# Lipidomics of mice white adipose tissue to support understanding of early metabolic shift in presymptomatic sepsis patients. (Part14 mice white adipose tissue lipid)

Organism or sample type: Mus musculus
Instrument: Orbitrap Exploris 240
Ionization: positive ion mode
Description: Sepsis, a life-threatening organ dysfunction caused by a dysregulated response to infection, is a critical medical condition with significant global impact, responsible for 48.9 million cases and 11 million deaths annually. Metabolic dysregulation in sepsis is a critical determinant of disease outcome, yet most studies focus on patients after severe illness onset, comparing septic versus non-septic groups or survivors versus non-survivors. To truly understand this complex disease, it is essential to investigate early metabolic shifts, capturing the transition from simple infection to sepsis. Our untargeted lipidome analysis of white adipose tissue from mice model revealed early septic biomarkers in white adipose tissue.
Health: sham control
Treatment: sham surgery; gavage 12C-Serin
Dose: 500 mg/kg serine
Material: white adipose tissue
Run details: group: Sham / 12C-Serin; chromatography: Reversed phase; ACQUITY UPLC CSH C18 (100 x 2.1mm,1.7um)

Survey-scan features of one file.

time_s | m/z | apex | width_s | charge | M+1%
868 | 342.089 | 7.4e5 | 3 | - | -
868 | 342.838 | 6.2e5 | 4 | - | -
868 | 415.037 | 5.7e5 | 5 | - | -
869 | 203.086 | 2.2e6 | 5 | - | -
869 | 342.602 | 1.1e6 | 5 | 2 | 66
869 | 227.451 | 8.5e5 | 5 | - | -
869 | 512.416 | 5.0e5 | 11 | - | -
870 | 1369.560 | 5.3e6 | 5 | - | -
870 | 1371.556 | 4.0e6 | 5 | - | -
870 | 950.285 | 1.5e6 | 5 | - | -
870 | 1126.390 | 1.4e6 | 5 | - | -
870 | 1417.380 | 1.0e6 | 8 | - | -
870 | 548.504 | 6.8e5 | 14 | - | -
870 | 951.287 | 1.6e6 | 5 | 1 | 87
871 | 1100.212 | 1.9e6 | 5 | 1 | 104
871 | 1192.263 | 1.4e6 | 5 | - | -
871 | 670.611 | 8.3e5 | 3 | - | -
871 | 1432.345 | 7.8e5 | 5 | - | -
871 | 1301.363 | 5.6e5 | 4 | - | -
872 | 1042.244 | 4.5e6 | 3 | 1 | 61
872 | 1350.429 | 1.1e6 | 4 | 1 | 79
872 | 1477.342 | 9.3e5 | 14 | - | -
872 | 1353.432 | 7.4e5 | 3 | - | -
872 | 966.226 | 6.4e5 | 3 | 1 | 78
872 | 1460.319 | 5.7e5 | 3 | - | -
873 | 1298.366 | 5.3e6 | 5 | 1 | 51
873 | 1040.245 | 4.0e6 | 3 | 1 | 96
873 | 1234.362 | 2.7e6 | 3 | 1 | 121
873 | 1100.302 | 6.9e5 | 5 | - | -
873 | 1289.188 | 6.3e5 | 4 | - | -
873 | 1341.275 | 5.4e5 | 4 | - | -
873 | 1312.301 | 6.9e5 | 5 | 1 | 67
874 | 1262.392 | 2.2e6 | 3 | - | -
874 | 1370.283 | 1.2e6 | 5 | - | -
875 | 1358.312 | 6.1e6 | 21 | 1 | 80
875 | 656.582 | 3.2e6 | 4 | 1 | 57
875 | 1263.389 | 2.8e6 | 4 | - | -
875 | 962.322 | 2.5e6 | 3 | 1 | 81
875 | 661.538 | 1.6e6 | 3 | - | -
875 | 1368.278 | 9.3e5 | 3 | - | -
875 | 712.645 | 8.7e5 | 3 | - | -
875 | 967.318 | 5.0e5 | 5 | - | -
875 | 1265.387 | 2.1e6 | 5 | - | -
875 | 1361.308 | 1.8e6 | 17 | 1 | 47
875 | 1294.285 | 1.3e6 | 8 | 1 | 120
875 | 1458.313 | 7.6e5 | 10 | - | -
875 | 432.280 | 6.2e5 | 6 | - | -
876 | 1112.288 | 2.5e6 | 3 | 1 | 96
876 | 738.660 | 2.1e6 | 4 | 1 | 40
876 | 299.062 | 2.0e6 | 4 | - | -
876 | 844.276 | 1.7e6 | 4 | 1 | 68
876 | 1416.376 | 1.4e6 | 7 | - | -
876 | 1173.353 | 1.4e6 | 3 | 1 | 95
876 | 268.978 | 1.2e6 | 5 | - | -
876 | 429.089 | 1.1e6 | 5 | - | -
876 | 1203.392 | 8.8e5 | 4 | - | -
876 | 680.480 | 8.1e5 | 20 | - | -
876 | 297.348 | 8.0e5 | 4 | - | -
876 | 1251.231 | 7.6e5 | 21 | - | -
876 | 1330.318 | 7.2e5 | 6 | - | -
876 | 225.043 | 7.1e5 | 4 | - | -
877 | 1216.402 | 8.3e6 | 4 | 1 | 114
877 | 1230.411 | 6.2e6 | 4 | 1 | 101
877 | 687.553 | 3.3e6 | 4 | 1 | 37
877 | 203.086 | 2.8e6 | 3 | - | -
877 | 355.070 | 2.3e6 | 3 | - | -
877 | 1430.372 | 2.0e6 | 4 | - | -
877 | 1229.401 | 2.0e6 | 4 | - | -
877 | 1111.288 | 1.6e6 | 4 | - | -
877 | 1215.387 | 1.5e6 | 3 | - | -
877 | 703.528 | 1.4e6 | 4 | 1 | 54
877 | 1432.373 | 1.4e6 | 4 | - | -
877 | 285.010 | 1.3e6 | 3 | - | -
877 | 297.098 | 8.5e5 | 3 | - | -
877 | 927.270 | 8.3e5 | 10 | - | -
877 | 297.598 | 8.0e5 | 3 | - | -
877 | 1287.188 | 7.8e5 | 8 | - | -
877 | 886.748 | 6.9e5 | 5 | - | -
877 | 415.037 | 5.2e5 | 3 | - | -
877 | 1354.331 | 2.7e6 | 4 | 1 | 124
877 | 359.029 | 2.7e6 | 4 | - | -
877 | 1422.274 | 1.6e6 | 36 | - | -
877 | 1236.326 | 1.1e6 | 4 | 1 | 59
877 | 1411.400 | 9.6e5 | 3 | - | -
877 | 1040.335 | 9.1e5 | 10 | 1 | 88
877 | 724.644 | 8.5e5 | 7 | - | -
878 | 1356.320 | 5.5e6 | 8 | 1 | 112
878 | 713.569 | 3.9e6 | 4 | 1 | 53
878 | 1131.333 | 2.7e6 | 3 | 1 | 78
878 | 1130.331 | 2.3e6 | 3 | - | -
878 | 764.676 | 2.2e6 | 4 | 1 | 48
878 | 832.278 | 1.7e6 | 3 | - | -
878 | 729.543 | 1.6e6 | 4 | 1 | 74
878 | 833.278 | 1.5e6 | 3 | - | -
878 | 750.661 | 1.4e6 | 4 | 1 | 53
878 | 555.176 | 5.4e5 | 5 | - | -
879 | 1260.376 | 4.2e6 | 4 | 1 | 101
879 | 1248.341 | 1.1e6 | 5 | 1 | 87
879 | 1234.329 | 8.5e5 | 5 | 1 | 101
879 | 790.692 | 7.2e5 | 4 | - | -
879 | 1251.335 | 6.7e5 | 18 | - | -
879 | 548.504 | 5.2e5 | 4 | - | -
879 | 734.629 | 3.7e6 | 5 | 1 | 48
879 | 1086.343 | 1.9e6 | 3 | - | -
879 | 1084.341 | 1.6e6 | 3 | 1 | 106
879 | 739.585 | 1.3e6 | 4 | - | -
879 | 1380.421 | 9.0e5 | 6 | 1 | 105
879 | 1088.344 | 5.5e5 | 3 | - | -
880 | 1253.230 | 5.8e5 | 3 | - | -
880 | 1249.237 | 5.3e5 | 3 | - | -
881 | 1056.277 | 4.7e6 | 5 | 1 | 97
881 | 1060.276 | 1.8e6 | 4 | 1 | 47
881 | 238.099 | 9.2e5 | 100 | - | -
881 | 1191.269 | 8.0e5 | 7 | - | -
881 | 658.612 | 5.8e5 | 4 | - | -
881 | 1225.355 | 5.5e5 | 5 | - | -
881 | 1443.219 | 4.8e6 | 3 | 1 | 129
881 | 1442.167 | 3.7e6 | 4 | 1 | 137
881 | 1463.328 | 3.5e6 | 4 | 1 | 145
881 | 1443.098 | 2.2e6 | 3 | 1 | 102
881 | 1411.361 | 1.9e6 | 4 | - | -
881 | 1428.371 | 1.8e6 | 5 | 1 | 115
881 | 1469.428 | 1.7e6 | 3 | - | -
881 | 1446.095 | 1.3e6 | 3 | - | -
881 | 1431.371 | 1.2e6 | 5 | - | -
881 | 1483.422 | 1.1e6 | 4 | - | -
881 | 636.629 | 9.5e5 | 5 | 1 | 50
881 | 361.224 | 8.0e5 | 3 | - | -
881 | 360.608 | 6.9e5 | 4 | - | -
881 | 360.975 | 6.7e5 | 3 | - | -
881 | 1456.416 | 5.4e5 | 5 | - | -
881 | 1330.458 | 5.4e5 | 3 | - | -
881 | 304.300 | 5.4e5 | 5 | - | -
882 | 1484.440 | 5.3e6 | 5 | 1 | 122
882 | 1407.362 | 2.5e6 | 3 | 1 | 90
882 | 1446.637 | 2.4e6 | 4 | - | -
882 | 1444.707 | 1.3e6 | 4 | - | -
882 | 1427.372 | 1.1e6 | 4 | - | -
882 | 1331.456 | 9.9e5 | 4 | 1 | 94
882 | 288.922 | 8.6e5 | 72 | - | -
882 | 1458.416 | 8.5e5 | 4 | 1 | 68
882 | 360.859 | 7.2e5 | 4 | - | -
882 | 1190.271 | 6.5e5 | 6 | - | -
882 | 361.108 | 6.0e5 | 5 | 2 | 74
882 | 360.843 | 5.7e5 | 3 | - | -
882 | 360.028 | 5.5e5 | 5 | - | -
882 | 1416.278 | 5.5e6 | 36 | 1 | 124
882 | 1443.641 | 3.4e6 | 5 | 1 | 132
882 | 1423.274 | 7.1e5 | 30 | - | -
882 | 297.082 | 7.0e5 | 38 | - | -
883 | 1412.375 | 2.0e6 | 14 | 1 | 119
883 | 1192.264 | 7.2e5 | 6 | 1 | 60
883 | 1388.286 | 6.9e5 | 5 | - | -
883 | 630.194 | 6.0e5 | 26 | - | -
884 | 1250.338 | 8.7e5 | 10 | - | -
884 | 880.746 | 7.0e5 | 4 | 2 | 59
884 | 1042.334 | 6.3e5 | 7 | - | -
884 | 1478.343 | 5.7e5 | 10 | - | -
884 | 1252.329 | 5.1e5 | 12 | 1 | 65
885 | 1360.310 | 3.0e6 | 22 | - | -
885 | 1172.375 | 7.7e5 | 3 | 1 | 105
885 | 845.278 | 5.8e5 | 3 | - | -
886 | 967.263 | 4.5e6 | 3 | 1 | 87
886 | 1414.372 | 2.7e6 | 9 | 1 | 78
886 | 997.310 | 2.5e6 | 4 | - | -
886 | 996.309 | 2.1e6 | 4 | - | -
886 | 1200.410 | 2.1e6 | 3 | 1 | 93
886 | 999.301 | 1.4e6 | 4 | - | -
886 | 1268.396 | 6.6e5 | 3 | - | -
886 | 1186.387 | 5.1e5 | 3 | 1 | 91
886 | 966.263 | 4.6e6 | 3 | - | -
886 | 1420.275 | 4.1e6 | 38 | 1 | 62
886 | 1065.428 | 1.6e6 | 3 | 1 | 97
886 | 1064.426 | 1.4e6 | 4 | - | -
886 | 1418.372 | 5.4e5 | 12 | - | -
887 | 1472.340 | 2.1e6 | 32 | 1 | 136
887 | 846.293 | 1.6e6 | 3 | - | -
887 | 847.294 | 1.5e6 | 3 | 1 | 84
887 | 862.749 | 9.3e5 | 5 | - | -
888 | 607.566 | 2.3e6 | 4 | 1 | 43
888 | 1308.383 | 1.8e6 | 3 | 1 | 120
888 | 1374.379 | 1.7e6 | 5 | 1 | 41
888 | 1040.246 | 1.3e6 | 6 | - | -
888 | 1427.447 | 6.4e5 | 5 | - | -
888 | 1424.445 | 6.2e5 | 6 | - | -
888 | 625.576 | 6.0e5 | 3 | - | -
888 | 864.762 | 5.1e5 | 5 | - | -
888 | 867.704 | 5.0e5 | 6 | 1 | 54
888 | 663.533 | 3.4e6 | 5 | 1 | 48
888 | 1272.129 | 2.6e6 | 3 | 1 | 100
888 | 684.651 | 9.5e5 | 3 | 1 | 43
888 | 341.305 | 8.1e5 | 3 | - | -
888 | 1486.264 | 8.0e5 | 5 | 1 | 96
888 | 696.614 | 7.4e5 | 4 | 1 | 45
888 | 1024.305 | 6.8e5 | 3 | 1 | 90
888 | 670.634 | 6.0e5 | 3 | - | -
888 | 715.546 | 5.1e5 | 4 | - | -
889 | 1463.230 | 6.1e6 | 12 | - | -
889 | 1465.229 | 1.8e6 | 12 | 1 | 45
890 | 722.630 | 5.1e5 | 3 | - | -
